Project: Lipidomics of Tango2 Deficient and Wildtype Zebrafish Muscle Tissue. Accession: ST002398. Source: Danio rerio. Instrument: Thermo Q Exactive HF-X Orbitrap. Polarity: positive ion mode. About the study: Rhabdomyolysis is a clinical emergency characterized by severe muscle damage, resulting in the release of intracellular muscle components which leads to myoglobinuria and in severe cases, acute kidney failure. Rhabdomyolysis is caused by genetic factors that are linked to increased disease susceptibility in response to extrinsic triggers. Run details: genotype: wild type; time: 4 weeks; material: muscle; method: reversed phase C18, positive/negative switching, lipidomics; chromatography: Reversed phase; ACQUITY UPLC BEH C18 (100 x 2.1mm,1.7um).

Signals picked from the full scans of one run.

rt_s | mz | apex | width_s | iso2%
786 | 587.468 | 2.9e6 | 43 | -
786 | 790.561 | 2.5e6 | 11 | -
788 | 1102.822 | 1.9e7 | 7 | -
788 | 894.690 | 1.3e7 | 4 | -
788 | 682.672 | 1.3e7 | 12 | -
788 | 664.660 | 6.8e6 | 8 | -
789 | 888.762 | 1.8e7 | 11 | -
789 | 950.755 | 1.7e7 | 8 | -
789 | 521.436 | 8.2e6 | 8 | -
789 | 763.588 | 6.1e6 | 5 | -
789 | 972.797 | 6.1e6 | 5 | -
789 | 726.697 | 5.9e6 | 7 | -
789 | 708.685 | 4.7e6 | 9 | -
789 | 938.779 | 3.6e6 | 19 | -
789 | 608.636 | 3.1e6 | 5 | -
789 | 336.261 | 3.0e6 | 13 | -
789 | 948.804 | 2.5e6 | 7 | -
790 | 869.748 | 5.1e7 | 7 | 20
790 | 920.311 | 5.0e7 | 5 | 78
790 | 879.705 | 4.5e7 | 8 | 18
790 | 946.749 | 4.1e7 | 12 | -
790 | 855.685 | 3.4e7 | 9 | -
790 | 931.749 | 2.3e7 | 12 | -
790 | 932.766 | 2.1e7 | 12 | 23
790 | 613.483 | 1.5e7 | 15 | -
790 | 803.618 | 1.2e7 | 8 | -
790 | 218.840 | 1.1e7 | 8 | -
790 | 974.813 | 9.2e6 | 9 | -
790 | 791.618 | 8.4e6 | 8 | -
790 | 1752.401 | 7.3e6 | 5 | -
790 | 777.601 | 6.7e6 | 5 | -
790 | 317.248 | 6.4e6 | 8 | -
790 | 829.673 | 6.3e6 | 11 | -
790 | 611.468 | 6.1e6 | 13 | -
790 | 1768.370 | 5.8e6 | 9 | 83
790 | 960.803 | 5.7e6 | 15 | -
790 | 702.678 | 5.5e6 | 7 | -
790 | 765.604 | 3.5e6 | 13 | -
790 | 513.393 | 2.8e6 | 5 | -
792 | 1056.298 | 2.5e7 | 8 | 36
792 | 1055.301 | 2.2e7 | 9 | -
792 | 1054.300 | 2.1e7 | 9 | -
792 | 751.587 | 3.4e6 | 25 | -
792 | 1742.356 | 2.7e6 | 8 | -
792 | 1354.372 | 2.6e6 | 19 | -
793 | 800.677 | 4.4e7 | 13 | -
793 | 645.487 | 2.7e7 | 8 | -
793 | 809.667 | 2.0e7 | 11 | 28
793 | 531.441 | 1.8e7 | 15 | -
793 | 539.410 | 1.6e7 | 7 | -
793 | 945.697 | 1.5e7 | 13 | -
793 | 1443.932 | 6.6e6 | 32 | -
793 | 805.630 | 6.4e6 | 15 | -
793 | 783.573 | 5.2e6 | 16 | -
793 | 1499.413 | 3.8e6 | 162 | -
793 | 1722.470 | 3.7e6 | 120 | -
793 | 1460.960 | 3.2e6 | 9 | -
793 | 964.912 | 2.8e6 | 118 | -
793 | 1647.450 | 2.6e6 | 44 | -
794 | 923.706 | 2.6e7 | 19 | -
794 | 676.662 | 1.6e7 | 11 | -
794 | 831.647 | 9.8e6 | 12 | -
794 | 862.743 | 7.9e6 | 8 | -
794 | 640.639 | 6.8e6 | 5 | -
794 | 976.774 | 6.0e6 | 5 | -
794 | 695.502 | 4.7e6 | 7 | -
794 | 383.331 | 3.6e6 | 9 | -
794 | 684.667 | 3.2e6 | 5 | -
794 | 601.481 | 2.3e6 | 11 | -
794 | 333.243 | 2.2e6 | 18 | -
796 | 904.712 | 4.1e7 | 5 | -
796 | 1040.771 | 3.5e7 | 8 | 34
796 | 848.734 | 1.9e7 | 7 | 27
796 | 774.661 | 1.4e7 | 7 | -
796 | 948.754 | 1.1e7 | 13 | -
796 | 699.596 | 9.3e6 | 8 | -
796 | 961.672 | 7.4e6 | 11 | -
796 | 686.680 | 7.2e6 | 5 | -
796 | 959.790 | 4.9e6 | 13 | -
796 | 241.195 | 4.4e6 | 13 | -
796 | 867.647 | 3.2e6 | 8 | -
796 | 639.499 | 2.9e6 | 13 | -
796 | 606.553 | 2.3e6 | 9 | -
797 | 689.646 | 4.6e6 | 11 | -
797 | 1529.345 | 3.9e6 | 5 | -
797 | 604.538 | 3.7e6 | 59 | -
797 | 1276.355 | 3.4e6 | 107 | -
797 | 643.473 | 3.4e6 | 9 | -
797 | 735.574 | 2.7e6 | 19 | -
798 | 264.269 | 5.1e7 | 7 | -
798 | 650.645 | 4.3e7 | 5 | -
798 | 614.624 | 3.2e7 | 5 | -
798 | 912.740 | 2.1e7 | 8 | -
798 | 762.661 | 1.9e7 | 7 | -
798 | 656.653 | 1.8e7 | 7 | -
798 | 1016.771 | 1.7e7 | 8 | -
798 | 1002.789 | 9.3e6 | 8 | 35
798 | 672.626 | 8.7e6 | 5 | -
798 | 830.668 | 6.9e6 | 8 | -
798 | 602.623 | 6.3e6 | 5 | -
798 | 493.425 | 6.3e6 | 7 | -
798 | 1028.804 | 5.9e6 | 5 | -
798 | 671.503 | 5.4e6 | 9 | -
798 | 958.773 | 4.3e6 | 9 | -
798 | 489.394 | 3.7e6 | 8 | -
798 | 1721.471 | 3.1e6 | 39 | -
798 | 1279.353 | 2.8e6 | 23 | -
798 | 1030.812 | 2.7e6 | 8 | -
800 | 857.663 | 5.5e7 | 8 | -
800 | 788.677 | 5.3e7 | 16 | -
800 | 873.640 | 1.9e7 | 5 | 27
800 | 581.457 | 1.6e7 | 13 | -
800 | 908.732 | 1.1e7 | 8 | -
800 | 883.764 | 5.5e6 | 9 | -
800 | 226.136 | 4.4e6 | 130 | -
800 | 771.650 | 4.4e6 | 9 | -
800 | 1648.451 | 3.6e6 | 149 | -
800 | 481.146 | 3.3e6 | 78 | -
800 | 902.777 | 3.2e6 | 11 | -
800 | 817.670 | 3.1e6 | 7 | -
800 | 1502.411 | 2.7e6 | 15 | -
800 | 1797.488 | 2.5e6 | 12 | -
800 | 243.288 | 2.5e6 | 66 | -
801 | 885.638 | 5.1e7 | 8 | -
801 | 822.718 | 3.2e7 | 7 | 16
801 | 920.736 | 2.1e7 | 16 | -
801 | 860.711 | 1.1e7 | 11 | -
801 | 660.664 | 1.1e7 | 8 | -
801 | 895.726 | 6.2e6 | 7 | -
801 | 846.740 | 6.1e6 | 11 | -
801 | 578.523 | 4.8e6 | 27 | -
801 | 876.761 | 3.9e6 | 13 | -
801 | 908.684 | 3.0e6 | 11 | -
801 | 1428.390 | 2.9e6 | 17 | -
802 | 859.622 | 2.4e7 | 8 | -
802 | 868.719 | 1.6e7 | 5 | -
802 | 517.425 | 8.8e6 | 19 | -
802 | 926.731 | 8.5e6 | 9 | -
802 | 703.626 | 3.9e6 | 24 | -
802 | 1353.371 | 3.4e6 | 13 | -
804 | 619.472 | 4.8e7 | 11 | -
804 | 591.441 | 3.6e7 | 8 | -
804 | 857.748 | 1.0e7 | 11 | -
804 | 609.488 | 7.7e6 | 11 | -
804 | 678.675 | 4.1e6 | 11 | -
804 | 948.804 | 3.6e6 | 11 | -
804 | 294.160 | 2.8e6 | 69 | -
805 | 937.669 | 3.7e7 | 13 | 23
805 | 519.441 | 1.7e7 | 11 | -
805 | 899.654 | 1.3e7 | 11 | 28
805 | 972.764 | 1.3e7 | 15 | -
805 | 1042.786 | 1.1e7 | 8 | -
805 | 934.745 | 7.3e6 | 12 | -
805 | 515.410 | 5.5e6 | 8 | -
805 | 983.276 | 2.7e6 | 15 | -
805 | 669.487 | 2.6e6 | 8 | -
805 | 1462.975 | 2.6e6 | 12 | -
805 | 652.539 | 2.5e6 | 11 | -
805 | 722.703 | 2.3e6 | 8 | -
806 | 883.679 | 4.0e7 | 13 | -
806 | 797.665 | 1.5e7 | 16 | -
806 | 819.647 | 1.3e7 | 16 | -
806 | 647.652 | 1.0e7 | 12 | -
806 | 949.724 | 9.9e6 | 7 | -
806 | 971.710 | 9.0e6 | 7 | -
806 | 1445.949 | 7.9e6 | 20 | -
806 | 835.619 | 4.2e6 | 25 | -
806 | 956.759 | 3.0e6 | 7 | -
806 | 336.261 | 2.8e6 | 7 | -
808 | 881.736 | 3.0e7 | 11 | -
808 | 922.750 | 2.6e7 | 7 | -
808 | 928.739 | 2.4e7 | 21 | -
808 | 776.677 | 1.9e7 | 12 | 18
808 | 861.638 | 1.9e7 | 13 | 25
808 | 897.740 | 9.0e6 | 8 | -
808 | 536.438 | 7.0e6 | 8 | -
808 | 696.686 | 6.0e6 | 7 | -
808 | 672.665 | 5.7e6 | 9 | -
808 | 858.753 | 5.4e6 | 11 | -
808 | 589.483 | 5.2e6 | 9 | -
808 | 950.817 | 5.2e6 | 5 | -
808 | 1368.406 | 5.1e6 | 5 | -
808 | 951.808 | 4.7e6 | 8 | -
808 | 717.618 | 4.0e6 | 7 | -
808 | 739.588 | 3.0e6 | 28 | -
809 | 994.331 | 3.8e7 | 5 | 78
809 | 855.706 | 3.7e7 | 5 | 74
809 | 1129.318 | 3.5e7 | 8 | 73
809 | 1128.317 | 3.0e7 | 7 | -
809 | 870.736 | 2.6e7 | 20 | -
809 | 831.687 | 2.2e7 | 8 | -
809 | 652.660 | 1.2e7 | 7 | -
809 | 805.671 | 7.9e6 | 11 | -
809 | 909.775 | 7.3e6 | 9 | -
809 | 521.436 | 5.2e6 | 11 | -
809 | 1704.398 | 5.1e6 | 17 | -
809 | 1721.371 | 5.0e6 | 7 | -
809 | 523.473 | 4.0e6 | 11 | -
809 | 836.733 | 3.8e6 | 8 | -
809 | 753.604 | 3.6e6 | 36 | -
